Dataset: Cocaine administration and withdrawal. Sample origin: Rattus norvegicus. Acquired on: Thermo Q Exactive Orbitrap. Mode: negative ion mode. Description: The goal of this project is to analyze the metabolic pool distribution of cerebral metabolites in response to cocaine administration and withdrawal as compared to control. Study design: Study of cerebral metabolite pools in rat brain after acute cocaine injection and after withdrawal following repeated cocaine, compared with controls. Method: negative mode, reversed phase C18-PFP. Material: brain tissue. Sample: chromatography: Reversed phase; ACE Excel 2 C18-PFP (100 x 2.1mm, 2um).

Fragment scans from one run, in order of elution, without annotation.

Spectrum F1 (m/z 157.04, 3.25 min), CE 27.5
m/z (Th)	Rel. Int.
84.89	6
96.95	22
111.03	27
112.90	76
114.01	11
124.90	9
127.12	12
128.08	8
138.05	15
138.99	73
140.88	6
157.12	1000

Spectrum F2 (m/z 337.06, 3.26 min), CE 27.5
m/z (Th)	Rel. Int.
293.11	1000
294.08	47

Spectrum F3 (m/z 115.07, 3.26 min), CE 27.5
m/z (Th)	Rel. Int.
70.97	40
96.88	19
114.92	1000

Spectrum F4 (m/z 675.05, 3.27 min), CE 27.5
m/z (Th)	Rel. Int.
277.03	88
278.08	26
293.11	308
294.20	38
337.09	1000
338.08	101

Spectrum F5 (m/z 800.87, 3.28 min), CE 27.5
m/z (Th)	Rel. Int.
690.12	1000
691.00	21

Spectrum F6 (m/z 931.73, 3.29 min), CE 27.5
m/z (Th)	Rel. Int.
739.69	80
748.08	56
891.36	72
899.94	120
900.73	1000
901.56	419
908.60	170
909.61	253
910.57	106
912.50	69
913.79	616
914.70	428
916.62	67
922.48	95

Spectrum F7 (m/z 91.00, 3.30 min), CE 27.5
m/z (Th)	Rel. Int.
58.99	57
70.93	68
88.95	35
90.90	1000

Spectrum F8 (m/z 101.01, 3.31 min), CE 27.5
m/z (Th)	Rel. Int.
56.96	80
101.04	1000

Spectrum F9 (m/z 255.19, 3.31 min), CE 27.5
m/z (Th)	Rel. Int.
74.00	87
87.09	53
120.83	41
130.89	147
153.87	31
179.64	58
180.45	96
211.03	1000
212.19	154
235.97	57
236.99	272
238.28	43
241.14	33
255.31	144

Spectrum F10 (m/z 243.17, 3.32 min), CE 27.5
m/z (Th)	Rel. Int.
74.02	60
131.02	36
168.07	95
181.17	295
182.92	324
184.06	38
197.99	49
199.07	375
200.02	517
201.05	87
223.97	31
225.16	1000
226.11	134
226.94	154

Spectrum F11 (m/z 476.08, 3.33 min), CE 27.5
m/z (Th)	Rel. Int.
193.92	55
281.03	1000
282.07	32
457.04	30
458.10	45

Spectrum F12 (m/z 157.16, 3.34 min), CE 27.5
m/z (Th)	Rel. Int.
70.88	6
91.91	5
95.05	13
111.13	9
112.07	28
113.06	69
114.02	6
115.00	6
125.14	10
128.09	6
129.02	5
138.06	10
138.88	74
157.02	1000

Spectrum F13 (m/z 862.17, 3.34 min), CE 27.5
m/z (Th)	Rel. Int.
723.73	352
732.40	160
763.27	459
764.00	485
772.39	1000
773.10	838
803.92	117
831.07	320
832.09	141
835.03	118
840.77	164
843.77	385
844.65	491
852.90	453

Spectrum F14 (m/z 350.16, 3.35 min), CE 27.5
m/z (Th)	Rel. Int.
211.13	111
245.15	233
263.04	1000
331.30	30
332.19	21

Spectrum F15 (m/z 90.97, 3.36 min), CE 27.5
m/z (Th)	Rel. Int.
58.98	52
70.94	63
88.99	36
90.89	1000

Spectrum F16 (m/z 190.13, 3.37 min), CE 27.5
m/z (Th)	Rel. Int.
146.95	1000
148.02	83
171.19	37
174.89	156
189.93	354

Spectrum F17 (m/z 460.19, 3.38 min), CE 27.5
m/z (Th)	Rel. Int.
137.07	29
281.06	1000
282.07	126

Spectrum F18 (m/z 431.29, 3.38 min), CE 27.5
m/z (Th)	Rel. Int.
241.12	103
273.18	223
275.22	186
290.15	61
305.14	415
306.05	100
319.20	717
320.23	107
349.10	1000
350.20	249
351.16	790
352.20	188
355.35	90
412.21	116

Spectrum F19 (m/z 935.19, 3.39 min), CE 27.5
m/z (Th)	Rel. Int.
539.21	1000
540.32	270
541.40	33
557.21	127
619.20	566
620.27	148
637.22	953
638.21	324
639.48	103
857.66	87
902.79	43
917.14	471
918.23	197
926.02	365

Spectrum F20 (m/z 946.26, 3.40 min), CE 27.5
m/z (Th)	Rel. Int.
539.16	164
561.16	419
562.26	159
641.23	72
658.59	173
659.24	1000
660.20	439
661.36	93
818.78	102
914.78	95
924.30	93
926.67	67
928.91	132
929.82	66

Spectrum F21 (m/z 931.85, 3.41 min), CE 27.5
m/z (Th)	Rel. Int.
739.56	292
740.49	66
775.63	107
820.53	1000
821.53	234
850.28	79
851.00	72
886.76	76
912.18	131
913.18	104
913.97	406
914.68	799
921.14	100
922.86	70

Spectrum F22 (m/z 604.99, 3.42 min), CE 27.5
m/z (Th)	Rel. Int.
397.10	32
412.15	214
414.05	1000
442.17	47
588.18	43

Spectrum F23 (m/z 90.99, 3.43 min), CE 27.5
m/z (Th)	Rel. Int.
58.97	51
70.99	49
88.89	30
90.93	1000

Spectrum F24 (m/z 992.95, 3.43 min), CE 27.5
m/z (Th)	Rel. Int.
785.36	564
852.27	462
873.86	474
913.06	508
922.99	246
950.70	604
952.60	566
961.25	328
962.39	743
970.17	386
972.08	674
974.54	312
977.76	638
983.03	1000

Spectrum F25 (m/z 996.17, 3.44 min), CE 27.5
m/z (Th)	Rel. Int.
812.20	124
942.22	142
951.16	210
956.88	213
957.58	146
964.80	1000
965.86	785
966.67	416
972.21	920
973.13	214
973.99	97
977.69	514
978.52	154
981.02	732

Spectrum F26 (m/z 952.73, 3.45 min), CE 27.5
m/z (Th)	Rel. Int.
844.55	50
898.16	52
907.14	221
907.89	57
913.26	294
914.16	103
919.13	85
922.11	931
923.12	293
928.18	1000
929.07	346
934.20	138
936.87	708
937.54	553

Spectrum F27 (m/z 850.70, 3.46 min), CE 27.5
m/z (Th)	Rel. Int.
739.63	1000
740.47	92

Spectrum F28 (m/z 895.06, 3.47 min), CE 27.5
m/z (Th)	Rel. Int.
783.08	787
784.07	206
835.08	47
841.60	51
850.10	215
856.19	260
862.19	60
865.12	706
866.10	42
870.89	426
871.50	340
877.02	85
877.69	30
880.09	1000

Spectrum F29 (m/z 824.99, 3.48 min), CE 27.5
m/z (Th)	Rel. Int.
707.94	84
713.68	43
717.12	249
718.20	52
760.89	304
765.06	1000
765.84	81
769.52	318
770.38	59
803.75	54
810.88	56
811.54	180
812.52	45
814.81	44

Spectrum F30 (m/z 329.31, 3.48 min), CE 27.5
m/z (Th)	Rel. Int.
115.95	21
253.17	63
254.08	40
267.18	29
271.19	1000
272.20	171
285.22	40
311.20	378
312.21	57

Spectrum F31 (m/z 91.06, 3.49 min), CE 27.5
m/z (Th)	Rel. Int.
58.96	35
70.99	69
89.03	26
90.94	1000

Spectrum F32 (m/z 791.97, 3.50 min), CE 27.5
m/z (Th)	Rel. Int.
699.79	27
741.38	22
742.41	46
747.75	662
748.43	110
766.08	26
768.14	36
774.18	238
775.02	145
776.79	26
780.06	1000
780.87	107

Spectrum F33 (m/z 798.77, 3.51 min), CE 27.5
m/z (Th)	Rel. Int.
510.61	80
680.41	95
710.19	169
738.79	316
739.44	74
743.40	452
744.31	110
757.58	85
760.95	153
765.02	1000
766.00	545
775.18	114
779.43	262
783.11	168

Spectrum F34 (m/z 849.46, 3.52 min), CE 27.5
m/z (Th)	Rel. Int.
739.49	168
761.00	208
766.12	39
775.30	40
789.62	84
790.31	52
794.19	226
794.90	38
811.43	120
815.88	1000
816.55	422
817.75	49
833.82	48
836.45	78

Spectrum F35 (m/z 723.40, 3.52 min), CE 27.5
m/z (Th)	Rel. Int.
667.08	20
689.15	37
696.66	60
697.41	27
703.17	86
703.89	44
707.83	1000
711.03	30
712.05	97

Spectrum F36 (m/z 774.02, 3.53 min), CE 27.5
m/z (Th)	Rel. Int.
717.00	39
726.23	53
754.41	229
758.58	1000
760.64	29
762.65	43
763.31	30

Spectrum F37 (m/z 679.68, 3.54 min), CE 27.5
m/z (Th)	Rel. Int.
472.27	43
506.87	39
510.60	24
516.69	123
609.00	63
624.20	30
635.43	72
649.05	164
649.78	59
652.75	1000
653.91	38
655.31	22
660.42	27
661.60	29

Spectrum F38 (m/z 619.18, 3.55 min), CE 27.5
m/z (Th)	Rel. Int.
477.76	38
478.46	31
483.84	97
527.04	36
582.29	21
592.48	29
603.19	112
606.71	1000
607.74	22
609.00	30
610.15	143

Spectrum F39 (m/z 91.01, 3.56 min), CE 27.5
m/z (Th)	Rel. Int.
59.03	39
70.95	91
88.94	41
91.00	1000

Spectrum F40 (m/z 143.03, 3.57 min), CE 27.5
m/z (Th)	Rel. Int.
98.90	28
111.01	8
113.96	15
115.05	9
124.93	24
143.03	1000

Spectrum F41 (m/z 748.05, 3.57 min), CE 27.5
m/z (Th)	Rel. Int.
516.85	84
667.22	93
688.93	81
692.28	98
703.44	831
710.10	271
711.01	86
714.38	1000
715.31	117
721.12	61
728.38	83
732.40	511
733.48	116
736.85	343

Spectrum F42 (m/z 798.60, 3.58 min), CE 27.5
m/z (Th)	Rel. Int.
507.01	36
708.52	30
749.94	66
754.36	940
755.68	37
760.73	152
761.47	37
765.20	1000
765.98	144
775.29	82
776.05	114
779.03	52
783.38	361
787.76	253

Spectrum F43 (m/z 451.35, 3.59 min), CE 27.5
m/z (Th)	Rel. Int.
225.16	1000
226.17	111
309.28	21
333.21	21
351.42	24
367.27	133
368.34	27
433.38	477
434.41	146

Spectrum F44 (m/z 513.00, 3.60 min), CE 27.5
m/z (Th)	Rel. Int.
390.14	22
404.34	21
424.30	26
439.16	21
450.30	27
451.40	1000
452.46	28
468.42	132
469.29	86
479.83	29
495.61	30

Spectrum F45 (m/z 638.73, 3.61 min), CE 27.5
m/z (Th)	Rel. Int.
506.89	63
516.85	307
526.97	62
541.49	49
599.70	74
603.23	1000
606.67	49
608.50	47
612.02	536
617.85	103
622.54	103
626.39	540
627.09	96
629.79	228

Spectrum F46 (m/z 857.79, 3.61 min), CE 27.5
m/z (Th)	Rel. Int.
737.93	24
746.45	1000
747.14	716
812.16	31
826.52	22

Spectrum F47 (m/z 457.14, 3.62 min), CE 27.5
m/z (Th)	Rel. Int.
311.13	98
313.29	87
343.25	100
345.20	666
346.19	220
375.29	448
377.07	1000
378.30	179
414.20	37
438.15	39
440.17	22

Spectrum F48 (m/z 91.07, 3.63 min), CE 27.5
m/z (Th)	Rel. Int.
59.02	77
70.96	72
88.98	44
90.95	1000

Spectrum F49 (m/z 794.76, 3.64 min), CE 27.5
m/z (Th)	Rel. Int.
717.10	36
742.38	51
743.46	34
776.81	122
777.58	56
785.68	1000
786.50	157
787.21	23

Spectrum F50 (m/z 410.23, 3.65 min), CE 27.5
m/z (Th)	Rel. Int.
128.00	253
145.96	35
219.14	156
263.11	595
264.11	105
281.13	473
282.12	96
329.06	154
330.10	41
348.43	34
364.77	22
365.66	28
392.16	1000
393.23	185

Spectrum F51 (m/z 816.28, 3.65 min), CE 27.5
m/z (Th)	Rel. Int.
456.64	209
492.06	121
567.04	122
753.02	187
754.01	159
762.77	105
770.94	155
785.75	126
794.55	137
796.40	348
800.77	1000
801.51	261
805.14	114
807.57	582

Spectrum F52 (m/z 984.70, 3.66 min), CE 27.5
m/z (Th)	Rel. Int.
828.70	33
860.87	40
900.76	223
901.61	69
909.78	974
910.57	180
918.21	106
918.91	50
919.58	28
927.39	35
928.23	23
966.72	1000
967.51	269
971.76	73

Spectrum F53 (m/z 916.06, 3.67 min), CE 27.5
m/z (Th)	Rel. Int.
375.12	24
851.50	26
871.74	34
881.56	25
882.30	20
883.79	24
897.78	172
898.73	73
906.60	1000
907.25	920

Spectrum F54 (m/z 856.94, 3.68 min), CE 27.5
m/z (Th)	Rel. Int.
708.17	41
708.93	35
717.09	144
718.20	32
726.02	36
746.62	38
792.72	221
793.53	112
796.91	1000
797.52	696
801.57	318
839.53	29
840.55	47
843.35	74

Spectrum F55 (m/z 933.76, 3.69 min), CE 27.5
m/z (Th)	Rel. Int.
591.31	74
637.30	59
646.10	53
681.40	152
682.09	190
700.88	55
701.62	55
709.02	87
710.16	1000
711.08	127
758.65	86
767.81	44
833.70	56
924.64	118

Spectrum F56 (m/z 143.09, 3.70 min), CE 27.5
m/z (Th)	Rel. Int.
99.02	18
125.04	17
143.03	1000

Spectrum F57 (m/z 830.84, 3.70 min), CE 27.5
m/z (Th)	Rel. Int.
709.43	72
742.00	290
742.70	60
744.17	45
766.52	49
767.86	59
771.09	1000
771.82	245
775.32	203
775.99	159
797.52	150
815.69	77
816.96	74
817.66	55

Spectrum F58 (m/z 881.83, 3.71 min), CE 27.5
m/z (Th)	Rel. Int.
708.72	80
766.76	30
775.54	21
788.33	22
792.95	227
793.68	59
817.60	54
821.60	237
822.25	310
826.36	302
843.62	124
848.11	1000
848.98	55
868.02	22

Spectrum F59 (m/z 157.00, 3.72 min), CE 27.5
m/z (Th)	Rel. Int.
111.02	8
112.98	53
125.11	10
126.83	11
129.15	12
138.08	11
139.06	37
157.09	1000

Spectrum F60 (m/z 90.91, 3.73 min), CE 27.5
m/z (Th)	Rel. Int.
58.93	58
70.96	67
88.99	34
90.97	1000

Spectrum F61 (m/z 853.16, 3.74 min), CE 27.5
m/z (Th)	Rel. Int.
708.72	83
709.37	45
764.29	69
775.63	201
776.55	56
792.90	57
793.57	64
797.67	80
798.54	61
810.40	75
811.23	83
814.84	339
819.60	1000
820.55	52

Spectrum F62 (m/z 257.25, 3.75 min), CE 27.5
m/z (Th)	Rel. Int.
195.09	542
196.19	64
239.13	1000
240.25	166

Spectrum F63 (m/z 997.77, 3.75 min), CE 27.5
m/z (Th)	Rel. Int.
648.41	47
710.04	56
719.17	124
738.54	40
745.62	335
746.69	53
765.10	129
774.07	1000
775.11	226
823.13	101
831.75	63
897.69	75
966.66	53
988.60	132

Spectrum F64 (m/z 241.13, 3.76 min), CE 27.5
m/z (Th)	Rel. Int.
197.99	1000
199.14	147
224.90	24
241.04	50

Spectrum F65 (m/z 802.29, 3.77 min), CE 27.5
m/z (Th)	Rel. Int.
708.38	90
753.57	94
757.62	418
758.36	205
764.19	184
766.46	98
768.75	1000
769.45	242
775.55	443
776.60	156
780.32	132
785.94	149
786.71	479
787.40	239

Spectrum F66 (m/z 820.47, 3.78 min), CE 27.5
m/z (Th)	Rel. Int.
337.27	32
447.26	119
465.25	1000
466.34	160
468.36	237
469.30	72
581.29	43
674.42	70
775.78	64
797.95	37
802.41	472
803.42	269
804.54	44
807.98	45

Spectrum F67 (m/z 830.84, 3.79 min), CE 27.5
m/z (Th)	Rel. Int.
708.58	36
766.61	28
775.61	30
776.39	24
781.70	38
786.38	674
787.27	25
788.15	38
793.15	99
797.30	1000
810.87	48
814.77	32
815.45	729
819.61	91

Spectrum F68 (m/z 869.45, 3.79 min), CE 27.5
m/z (Th)	Rel. Int.
522.39	29
528.34	21
618.45	34
659.27	35
694.30	39
738.36	1000
739.50	388

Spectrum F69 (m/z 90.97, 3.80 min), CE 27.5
m/z (Th)	Rel. Int.
59.06	37
70.97	53
89.03	17
90.97	1000

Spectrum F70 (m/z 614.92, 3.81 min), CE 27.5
m/z (Th)	Rel. Int.
423.47	67
570.51	38
577.26	48
581.65	1000
599.27	414
600.02	44
601.32	72
603.88	59

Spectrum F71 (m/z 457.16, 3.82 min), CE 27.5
m/z (Th)	Rel. Int.
299.23	31
311.25	54
313.13	122
314.16	30
343.22	239
345.11	1000
346.15	165
375.19	419
376.19	110
377.12	832
378.23	165

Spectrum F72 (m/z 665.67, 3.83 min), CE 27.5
m/z (Th)	Rel. Int.
487.20	45
600.53	26
627.48	21
628.24	76
631.82	31
632.52	1000
652.44	115
653.51	32

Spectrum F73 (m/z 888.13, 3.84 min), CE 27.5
m/z (Th)	Rel. Int.
487.22	141
800.55	95
801.24	125
825.59	317
826.57	163
833.43	104
837.23	266
838.25	162
843.12	605
843.81	1000
865.37	97
866.10	128
870.02	526
875.68	448

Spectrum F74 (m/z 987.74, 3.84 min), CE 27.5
m/z (Th)	Rel. Int.
728.56	301
729.49	102
756.81	134
757.54	152
764.14	904
764.99	148
783.56	123
791.40	138
792.58	1000
793.58	179
876.49	227
887.80	209
956.60	92
978.71	101

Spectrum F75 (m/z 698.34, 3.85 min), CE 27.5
m/z (Th)	Rel. Int.
421.83	131
423.51	47
432.33	72
435.40	60
441.81	168
552.91	47
595.15	52
663.03	687
663.97	96
675.28	91
678.35	116
682.58	1000
683.54	136
687.37	102

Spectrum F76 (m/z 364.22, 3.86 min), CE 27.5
m/z (Th)	Rel. Int.
126.96	552
235.06	444
256.18	225
273.02	129
288.20	393
289.15	156
300.09	153
305.07	164
314.15	165
320.15	243
332.12	1000
333.20	149
349.15	375
350.19	74

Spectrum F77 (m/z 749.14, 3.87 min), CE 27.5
m/z (Th)	Rel. Int.
421.78	116
431.82	86
441.95	69
648.11	94
653.84	48
654.84	61
662.82	1000
663.49	657
664.53	53
689.10	36
692.19	65
715.26	220
716.38	71
736.97	44

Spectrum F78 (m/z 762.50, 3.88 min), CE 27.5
m/z (Th)	Rel. Int.
618.62	102
657.09	91
731.53	123
732.31	93
739.32	565
740.15	198
742.87	350
743.99	782
746.24	282
747.12	1000
750.39	429
751.42	470
752.39	264
753.09	290

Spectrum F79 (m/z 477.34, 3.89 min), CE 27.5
m/z (Th)	Rel. Int.
233.04	32
343.17	35
391.29	1000
392.30	172
415.32	807
416.31	228
433.29	28
459.37	549
460.39	113

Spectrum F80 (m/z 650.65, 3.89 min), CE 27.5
m/z (Th)	Rel. Int.
535.69	63
591.07	31
605.63	42
607.46	46
628.48	158
631.69	258
632.58	52
633.98	402
634.90	865
637.33	1000
638.37	386
639.27	206
640.59	274
641.35	61

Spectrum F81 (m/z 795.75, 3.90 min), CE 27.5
m/z (Th)	Rel. Int.
715.06	122
741.57	117
747.07	96
755.31	122
756.14	1000
756.97	191
765.29	163
771.49	88
774.05	77
775.35	124
780.17	206
781.53	175
783.71	151
785.84	101

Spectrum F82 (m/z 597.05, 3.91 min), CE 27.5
m/z (Th)	Rel. Int.
423.43	90
548.28	30
556.05	40
563.55	92
574.00	60
576.86	66
577.80	43
578.48	329
580.13	70
581.12	102
581.77	114
585.00	379
585.95	1000
586.76	32

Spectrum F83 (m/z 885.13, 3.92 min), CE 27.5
m/z (Th)	Rel. Int.
708.42	145
766.60	101
774.18	232
776.10	85
791.89	98
796.10	127
825.13	595
825.80	520
829.92	359
846.82	174
847.42	388
851.43	1000
852.23	395
865.56	62

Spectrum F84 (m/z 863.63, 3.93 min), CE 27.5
m/z (Th)	Rel. Int.
764.30	92
774.21	49
799.66	91
803.33	61
809.46	90
837.80	326
838.55	62
841.74	248
842.43	116
843.76	260
844.59	76
847.86	1000
851.63	61
853.60	323

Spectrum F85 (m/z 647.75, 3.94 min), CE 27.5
m/z (Th)	Rel. Int.
592.78	38
602.18	31
603.10	43
606.65	91
609.75	74
614.36	289
627.87	156
628.70	63
631.24	237
632.58	85
634.02	74
635.02	77
635.67	1000
637.33	76

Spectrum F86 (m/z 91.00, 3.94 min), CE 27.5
m/z (Th)	Rel. Int.
58.98	42
70.98	42
88.89	22
90.89	1000

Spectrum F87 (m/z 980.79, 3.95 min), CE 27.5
m/z (Th)	Rel. Int.
721.44	173
722.05	205
742.39	136
750.10	152
757.16	949
758.07	198
776.28	88
784.91	132
785.77	1000
786.59	198
834.20	75
843.18	122
880.76	208
903.69	130

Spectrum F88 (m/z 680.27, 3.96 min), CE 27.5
m/z (Th)	Rel. Int.
423.34	29
657.34	21
661.64	97
662.37	35
664.71	33
668.70	58
669.31	1000

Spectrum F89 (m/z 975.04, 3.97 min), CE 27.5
m/z (Th)	Rel. Int.
349.25	91
875.40	48
948.79	158
949.93	45
952.92	215
953.83	51
954.84	144
955.55	188
958.76	1000
959.67	244
962.61	89
963.30	58
964.86	516
965.62	133

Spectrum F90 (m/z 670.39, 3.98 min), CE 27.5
m/z (Th)	Rel. Int.
482.29	633
483.38	118
631.43	190
634.10	199
637.53	497
639.54	267
643.45	1000
644.43	116
651.43	463
652.39	140
654.81	791
657.08	824
658.31	503
660.54	158

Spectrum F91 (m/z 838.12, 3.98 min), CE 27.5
m/z (Th)	Rel. Int.
770.71	448
775.28	130
782.61	179
789.38	111
797.11	250
799.87	137
804.47	249
818.49	382
819.25	171
821.45	436
822.30	298
823.26	618
824.19	99
825.97	1000
